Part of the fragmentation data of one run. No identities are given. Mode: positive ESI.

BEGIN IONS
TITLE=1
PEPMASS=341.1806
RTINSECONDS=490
129.9930 32
148.0036 28
155.0351 21
165.0096 19
183.0350 42
185.0469 29
201.0435 41
202.0491 29
207.0644 19
211.0636 32
219.0521 29
223.0647 56
229.0757 34
241.0743 53
251.0954 21
263.0942 26
269.1057 32
341.1792 999
END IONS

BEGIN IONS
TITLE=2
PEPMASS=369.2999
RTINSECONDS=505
83.0870 11
86.0966 88
132.1031 107
135.1155 11
311.1930 41
329.2018 29
367.1940 67
369.2983 999
END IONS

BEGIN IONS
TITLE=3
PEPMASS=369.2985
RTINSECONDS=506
86.0965 13
107.0851 7
115.9758 10
121.0994 6
132.1011 6
133.9905 6
137.0243 10
145.1002 6
187.0308 6
209.0473 8
227.0582 11
237.0767 7
255.0913 6
267.0908 9
277.1171 11
329.2497 12
367.1935 179
369.2982 999
END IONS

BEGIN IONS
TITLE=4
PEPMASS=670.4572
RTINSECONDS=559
667.4017 71
670.4561 999
END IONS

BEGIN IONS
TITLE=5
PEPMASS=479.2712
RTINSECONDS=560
479.2677 999
END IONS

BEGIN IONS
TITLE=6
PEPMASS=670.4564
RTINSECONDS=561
311.2976 45
667.4068 59
670.4578 999
END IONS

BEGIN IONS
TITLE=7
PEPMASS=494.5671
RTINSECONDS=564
492.5503 123
494.5674 999
END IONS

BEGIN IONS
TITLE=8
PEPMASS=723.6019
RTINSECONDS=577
125.0012 29
184.0735 999
185.0769 75
186.0756 23
339.2881 66
720.5585 71
721.5613 38
723.6041 658
END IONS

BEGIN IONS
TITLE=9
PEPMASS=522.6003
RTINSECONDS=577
125.0006 32
184.0750 102
520.5771 78
522.5994 999
END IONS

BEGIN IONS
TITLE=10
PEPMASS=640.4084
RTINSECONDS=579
386.0534 48
617.9069 61
640.4108 999
END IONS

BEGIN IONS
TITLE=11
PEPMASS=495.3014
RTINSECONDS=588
184.0751 13
242.2839 8
270.3126 9
492.5570 20
495.3016 999
END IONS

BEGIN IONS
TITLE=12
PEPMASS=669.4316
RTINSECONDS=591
311.2932 35
622.0285 41
646.4179 54
646.9218 70
667.4069 200
669.4294 999
END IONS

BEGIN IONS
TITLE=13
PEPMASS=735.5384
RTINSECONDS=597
184.0738 999
185.0756 53
339.2887 32
341.3069 118
591.5378 267
592.5406 144
593.5363 25
732.5679 20
END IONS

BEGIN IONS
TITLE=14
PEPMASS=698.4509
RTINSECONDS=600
135.1186 31
184.0742 75
233.2293 23
266.2848 24
313.2752 144
314.2782 44
325.2755 175
339.2904 229
340.2943 49
378.2753 30
561.5233 63
675.4418 42
676.4579 24
698.4517 999
END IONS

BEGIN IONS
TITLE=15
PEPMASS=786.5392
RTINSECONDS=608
184.0732 999
185.0773 56
207.9995 29
603.5347 73
604.5408 36
605.5534 65
786.5398 694
END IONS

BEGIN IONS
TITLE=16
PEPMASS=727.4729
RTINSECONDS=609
121.1001 24
135.1145 27
184.0739 750
200.1209 23
307.3021 38
308.2955 32
325.2721 30
337.2729 88
339.2900 566
340.2919 92
341.3055 114
390.2741 40
392.2976 47
587.5482 55
589.5647 22
591.5350 127
704.4770 22
727.4713 999
END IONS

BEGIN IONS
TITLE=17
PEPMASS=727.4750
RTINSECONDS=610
95.0867 29
184.0733 999
265.2513 68
307.3009 38
325.2739 47
337.2729 136
339.2899 658
340.2939 127
341.3034 163
390.2812 71
391.2833 34
392.2946 48
587.5433 53
589.5439 30
591.5375 148
704.4738 56
704.9802 44
727.4730 884
END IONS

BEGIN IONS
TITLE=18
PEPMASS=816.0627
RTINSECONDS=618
184.0736 999
185.0771 104
627.5335 20
628.5385 23
679.5640 21
756.5466 29
812.6140 27
814.5569 47
816.0619 534
END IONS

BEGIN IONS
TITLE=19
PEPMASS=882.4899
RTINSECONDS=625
184.0722 98
203.1848 26
303.9848 56
305.9808 999
306.9814 109
307.9788 41
577.5124 26
627.5235 48
880.4999 29
882.4917 540
END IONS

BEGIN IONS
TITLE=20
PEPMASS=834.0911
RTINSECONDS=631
115.0753 93
117.0895 100
157.1064 78
184.0728 999
233.1757 126
283.9999 89
389.2524 149
447.2919 162
505.3363 194
563.3749 149
621.4184 92
653.5490 320
654.5565 109
679.4638 136
737.5039 121
795.5486 114
830.0611 86
830.5709 82
END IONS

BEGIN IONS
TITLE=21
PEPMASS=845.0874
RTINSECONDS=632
175.1332 13
184.0725 106
185.0794 17
447.2837 13
505.3374 18
563.3732 18
577.5190 13
662.5836 18
663.5845 16
679.4550 14
723.4918 17
782.5731 25
783.5524 14
787.5818 17
842.5916 15
843.5107 68
843.5681 85
845.0831 999
END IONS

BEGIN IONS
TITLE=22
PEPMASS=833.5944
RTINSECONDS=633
117.0893 212
175.1336 276
184.0735 999
186.1249 194
233.1767 150
389.2516 207
447.2941 229
505.3335 211
563.3777 238
621.4225 322
653.5530 295
679.4629 208
737.4944 139
795.5497 169
829.5572 257
830.0605 584
830.5688 491
831.0556 167
END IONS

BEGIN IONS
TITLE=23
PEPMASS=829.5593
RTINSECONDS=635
99.0800 41
117.0910 74
175.1311 39
184.0721 439
185.0765 87
186.1260 39
215.1469 35
233.1719 35
389.2541 52
417.2517 38
447.2929 88
505.3361 74
563.3708 45
621.4155 72
679.4645 66
737.4985 33
795.5386 44
829.5560 999
END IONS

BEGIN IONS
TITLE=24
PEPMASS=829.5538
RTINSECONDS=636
117.0904 54
157.1081 32
175.1330 40
184.0735 460
185.0745 44
186.0769 46
233.1745 36
331.2108 33
371.2346 38
389.2531 33
447.2869 47
505.3347 39
551.5090 29
563.3783 51
621.4159 42
622.4300 35
679.4377 29
829.5598 999
END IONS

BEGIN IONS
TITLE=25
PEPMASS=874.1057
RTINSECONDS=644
117.0933 19
157.1064 12
175.1365 12
184.0726 38
215.1510 12
233.1759 16
268.0052 16
389.2541 22
505.3423 11
621.4216 28
679.4649 15
737.5050 16
844.0506 10
872.5975 65
874.1033 999
END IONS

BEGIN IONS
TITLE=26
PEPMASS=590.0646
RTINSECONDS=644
310.3051 47
409.2727 42
563.3950 40
587.5477 157
588.5496 151
590.0649 999
END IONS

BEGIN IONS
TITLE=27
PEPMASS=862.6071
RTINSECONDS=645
175.1330 170
184.0744 270
186.1242 174
268.0050 140
283.9998 231
331.2103 100
389.2536 175
447.2905 165
505.3398 179
563.3780 186
577.5239 106
621.4164 127
679.4553 119
737.5047 156
858.5764 408
859.0815 999
859.5837 590
860.0846 349
END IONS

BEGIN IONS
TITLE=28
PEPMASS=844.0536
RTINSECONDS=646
146.9798 19
184.0732 46
417.2456 16
475.2848 22
533.3300 23
591.3752 22
707.4523 19
708.4622 11
723.4882 13
765.4975 15
782.5667 28
783.5719 24
820.5439 21
821.0553 11
821.5424 11
823.5368 16
841.5801 16
844.0585 999
END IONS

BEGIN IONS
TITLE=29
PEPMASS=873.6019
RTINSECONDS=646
175.1356 14
184.0743 40
215.1435 10
389.2569 16
447.2891 21
505.3302 15
563.3806 20
564.3787 12
621.4116 11
679.4750 17
680.4579 10
737.4903 18
738.5078 11
795.5485 12
843.5606 14
844.0562 12
853.5656 13
873.6025 999
END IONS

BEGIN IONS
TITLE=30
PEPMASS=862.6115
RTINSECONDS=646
117.0915 104
157.1029 83
175.1329 91
184.0732 167
283.9998 142
389.2491 152
447.2949 173
505.3353 145
563.3760 122
621.4199 138
679.4581 130
737.5103 108
795.5412 86
858.5830 316
859.0800 999
859.5855 614
860.0818 248
860.5893 113
END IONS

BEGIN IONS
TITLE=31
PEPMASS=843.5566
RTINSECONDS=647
184.0743 44
417.2494 15
475.2932 18
533.3277 22
577.5237 10
591.3743 18
592.3805 11
649.4086 13
707.4523 18
723.5000 17
765.4980 15
782.5628 21
783.5682 12
820.5562 19
821.0552 21
841.0802 12
841.5888 14
843.5571 999
END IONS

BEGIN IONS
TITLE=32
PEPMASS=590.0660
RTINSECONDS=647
310.3114 47
587.5017 42
587.5521 177
588.5505 125
590.0652 999
END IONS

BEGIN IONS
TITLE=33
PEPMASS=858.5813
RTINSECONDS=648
117.0916 129
157.1053 44
175.1310 47
184.0725 95
186.1225 50
207.9980 42
233.1756 82
268.0036 46
283.9962 122
305.9803 230
389.2526 48
505.3259 48
563.3826 46
564.3802 49
621.4260 49
737.5092 64
856.4779 70
858.5788 999
END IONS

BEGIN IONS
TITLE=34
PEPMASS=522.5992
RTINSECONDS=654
184.0718 30
190.9027 21
270.3134 29
520.5780 65
522.5982 999
END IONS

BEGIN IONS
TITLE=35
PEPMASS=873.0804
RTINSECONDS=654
87.0433 15
117.0921 15
184.0720 22
185.0792 11
200.1241 18
258.1642 13
417.2514 21
475.2913 14
533.3268 22
591.3752 18
649.4148 12
707.4616 22
849.5884 18
850.0729 14
870.0983 12
870.5838 13
873.0763 999
END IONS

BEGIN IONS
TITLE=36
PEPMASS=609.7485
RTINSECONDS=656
148.0051 30
282.2798 38
282.3154 38
297.2976 27
327.3339 28
447.2997 27
607.4017 37
607.5314 60
609.7473 999
END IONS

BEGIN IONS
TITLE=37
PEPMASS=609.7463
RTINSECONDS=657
282.3098 30
283.3165 22
447.2938 34
607.4310 19
607.5308 35
609.7468 999
END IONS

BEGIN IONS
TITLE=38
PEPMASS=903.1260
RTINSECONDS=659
117.0911 17
184.0717 34
215.1470 19
244.1651 17
305.9815 11
389.2468 11
447.2953 28
563.3829 19
621.4195 15
622.4121 11
734.5719 14
737.5064 33
795.5409 13
873.0735 20
900.6614 12
901.5986 47
903.1259 999
END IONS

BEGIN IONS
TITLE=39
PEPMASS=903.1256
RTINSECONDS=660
117.0876 11
184.0718 40
186.1235 9
233.1813 12
389.2496 17
505.3195 10
506.3385 11
563.3757 12
564.3749 9
621.4205 19
679.4547 10
734.5535 15
872.5693 10
901.6077 56
903.1254 999
END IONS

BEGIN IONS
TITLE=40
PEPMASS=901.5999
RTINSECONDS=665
157.1224 8
184.0729 12
200.1238 15
417.2456 28
475.2759 11
534.3270 9
649.4114 19
707.4526 12
734.5709 9
765.5042 9
821.5253 9
824.5451 8
881.5941 9
899.1177 15
901.5980 999
END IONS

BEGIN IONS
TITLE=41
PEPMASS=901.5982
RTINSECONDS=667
87.0422 9
157.1239 11
184.0751 25
200.1197 18
417.2364 11
475.2867 24
533.3348 21
591.3693 16
649.4135 15
707.4543 19
765.4751 13
823.5450 17
878.6004 12
879.1026 10
879.5877 9
899.1400 17
899.6160 13
901.5985 999
END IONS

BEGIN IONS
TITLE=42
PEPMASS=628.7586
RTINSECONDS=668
513.2636 52
585.5287 62
625.3127 51
628.7579 999
END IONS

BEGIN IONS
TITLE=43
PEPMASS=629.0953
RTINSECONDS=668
626.3069 28
627.5532 36
629.0942 999
END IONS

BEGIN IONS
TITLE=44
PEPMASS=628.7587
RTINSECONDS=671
351.2304 12
380.2477 19
380.7400 13
389.2563 25
429.2787 11
447.2888 12
496.3321 11
585.5513 18
621.4133 15
625.3087 13
628.7590 999
END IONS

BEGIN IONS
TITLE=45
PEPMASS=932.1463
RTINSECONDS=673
184.0729 35
186.1196 20
505.3378 23
621.4113 15
760.5883 30
782.5833 25
929.6519 15
930.6230 218
932.1431 999
END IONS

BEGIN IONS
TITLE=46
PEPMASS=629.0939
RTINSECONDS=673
371.2301 11
380.2411 17
389.2568 14
409.2700 20
438.2939 15
447.2960 11
467.3121 16
505.3399 17
629.0954 999
END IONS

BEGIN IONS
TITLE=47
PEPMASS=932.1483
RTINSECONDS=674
175.1305 19
184.0737 57
186.1275 14
200.1230 13
447.2922 19
505.3330 15
563.3773 13
621.4191 18
679.4567 14
737.4984 15
761.5927 16
853.5869 15
929.1614 13
930.6188 402
932.1451 999
END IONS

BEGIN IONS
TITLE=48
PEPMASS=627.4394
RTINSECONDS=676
389.2399 167
467.3122 136
621.4227 232
624.0347 999
624.3834 502
625.0285 210
625.3864 228
END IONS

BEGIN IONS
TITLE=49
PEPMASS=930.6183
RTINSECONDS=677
87.0457 15
99.0801 11
184.0717 45
229.1427 12
417.2468 16
475.2895 25
533.3295 13
591.3771 32
649.4104 15
707.4641 14
708.4667 13
760.5837 18
795.5530 11
823.5543 13
881.5742 16
928.1404 16
928.6441 16
930.6194 999
END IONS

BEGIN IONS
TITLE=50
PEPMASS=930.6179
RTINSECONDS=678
87.0441 23
157.1219 12
184.0721 36
200.1210 13
417.2488 19
475.2862 28
533.3248 11
591.3726 20
649.4175 22
650.4292 13
707.4566 28
760.5830 12
765.4933 14
881.5861 9
908.1358 10
928.1452 25
928.6477 15
930.6187 999
END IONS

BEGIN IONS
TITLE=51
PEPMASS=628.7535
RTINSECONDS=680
264.2679 49
613.4029 59
625.3987 50
628.7538 999
END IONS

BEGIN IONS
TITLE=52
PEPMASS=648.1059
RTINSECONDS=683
252.2708 35
264.2688 235
265.2720 57
282.2781 80
447.2973 27
467.3124 23
632.6390 24
648.1056 999
END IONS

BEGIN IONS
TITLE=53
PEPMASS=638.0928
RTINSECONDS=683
409.2659 76
438.2814 60
554.3760 66
638.0900 999
END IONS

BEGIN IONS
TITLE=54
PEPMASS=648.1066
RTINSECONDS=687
252.2648 11
264.2705 149
265.2717 33
282.2824 20
331.2086 8
380.2459 13
389.2520 14
409.2607 12
447.2957 10
481.3062 9
563.3832 11
602.6180 9
614.6349 8
621.4197 10
632.4329 9
632.6356 20
632.7601 9
648.1060 999
END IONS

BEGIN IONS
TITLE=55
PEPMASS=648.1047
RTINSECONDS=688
81.0315 8
252.2698 13
264.2685 147
265.2707 13
282.2766 25
331.2117 9
389.2523 15
438.2862 10
447.2882 13
467.3180 9
505.3367 8
563.3643 7
621.4272 11
632.0901 11
632.4207 13
632.6257 23
632.7578 7
648.1055 999
END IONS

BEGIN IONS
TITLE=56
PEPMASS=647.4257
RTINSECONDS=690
186.1226 24
252.2733 40
264.2684 252
265.2668 40
282.2756 44
437.2791 23
447.2927 28
467.3136 35
496.3200 23
505.3417 36
563.3645 51
621.4169 26
632.0785 45
632.4337 54
645.0486 23
647.4244 999
END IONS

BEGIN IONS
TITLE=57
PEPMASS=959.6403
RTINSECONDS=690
87.0452 13
157.1230 14
186.1255 19
200.1204 13
229.1459 14
417.2530 14
475.2855 15
649.4102 25
707.4462 17
737.5023 14
939.6154 12
957.6531 12
959.6405 999
END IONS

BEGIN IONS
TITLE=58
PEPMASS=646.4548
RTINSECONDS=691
157.1012 107
233.1732 121
264.2686 999
282.2828 107
313.2017 187
342.2251 103
389.2492 157
438.2804 119
447.2949 209
467.3083 150
496.3271 158
524.3596 106
632.0884 155
632.4194 268
632.6309 151
643.5532 102
END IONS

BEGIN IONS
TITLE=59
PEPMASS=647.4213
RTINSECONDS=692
252.2729 38
264.2693 300
265.2671 31
282.2836 84
621.4080 32
632.0927 61
632.4230 71
647.4240 999
END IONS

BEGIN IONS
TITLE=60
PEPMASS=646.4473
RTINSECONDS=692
252.2555 147
264.2692 999
409.2661 166
447.2992 159
467.8060 161
632.0927 334
632.4196 181
632.7566 156
643.6187 146
END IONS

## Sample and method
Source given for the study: food metagenome
Instrument: maXis
Material: Squid_raw
Extract: ethanol-water (19:1)
Method: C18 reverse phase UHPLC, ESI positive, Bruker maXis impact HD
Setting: solid material, frozen
Title: GFOP - Food - Beverage - Data set 1
Repository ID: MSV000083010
